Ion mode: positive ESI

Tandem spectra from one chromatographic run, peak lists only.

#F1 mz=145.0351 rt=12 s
56.965 = 0.023
84.960 = 1.000
85.963 = 0.022
97.008 = 0.037
102.970 = 0.258
120.981 = 0.115
121.966 = 0.053
122.019 = 0.521

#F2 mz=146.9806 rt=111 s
64.928 = 0.146
84.960 = 0.143
88.953 = 0.235
97.008 = 0.174
100.112 = 0.045
122.019 = 0.138
123.023 = 0.091
123.965 = 1.000
124.015 = 0.684
142.026 = 0.044

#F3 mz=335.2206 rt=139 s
81.070 = 0.038
83.086 = 0.038
89.060 = 0.038
95.086 = 0.094
109.101 = 0.030
119.086 = 0.030
123.081 = 0.033
133.101 = 0.029
201.164 = 0.135
335.219 = 1.000

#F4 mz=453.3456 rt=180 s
80.916 = 0.026
83.988 = 0.028
109.101 = 0.027
371.163 = 1.000
372.073 = 0.030
372.166 = 0.235
394.395 = 0.030
453.345 = 0.235

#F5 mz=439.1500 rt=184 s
80.914 = 0.032
90.977 = 0.034
344.366 = 0.033
357.147 = 0.176
370.171 = 0.034
371.163 = 1.000
372.164 = 0.236
412.062 = 0.036
413.452 = 0.031
416.021 = 0.034

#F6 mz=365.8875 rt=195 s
62.982 = 0.272
90.977 = 0.207
112.864 = 0.036
129.988 = 1.000
287.117 = 0.039

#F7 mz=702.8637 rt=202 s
90.977 = 0.622
97.962 = 0.044
158.965 = 0.552
226.952 = 1.000
251.294 = 0.040
299.062 = 0.048
332.882 = 0.042
362.926 = 0.097

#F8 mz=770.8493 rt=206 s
82.052 = 0.056
90.977 = 0.654
147.181 = 0.079
158.964 = 0.579
193.113 = 0.063
226.952 = 1.000
244.829 = 0.065
362.928 = 0.124

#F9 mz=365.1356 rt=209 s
62.982 = 0.194
90.977 = 0.375
129.988 = 1.000
160.969 = 0.075
197.976 = 0.046
216.259 = 0.038
286.308 = 0.046
365.136 = 0.570

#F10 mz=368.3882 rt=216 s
90.977 = 1.000
130.159 = 0.075
158.964 = 0.330
368.387 = 0.708

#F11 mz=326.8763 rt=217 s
90.977 = 1.000
158.964 = 0.127
310.310 = 0.031

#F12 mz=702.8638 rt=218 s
81.069 = 0.026
90.977 = 0.449
91.895 = 0.027
155.196 = 0.026
158.964 = 0.462
226.952 = 1.000
294.940 = 0.027
362.927 = 0.092
377.788 = 0.034
448.654 = 0.032
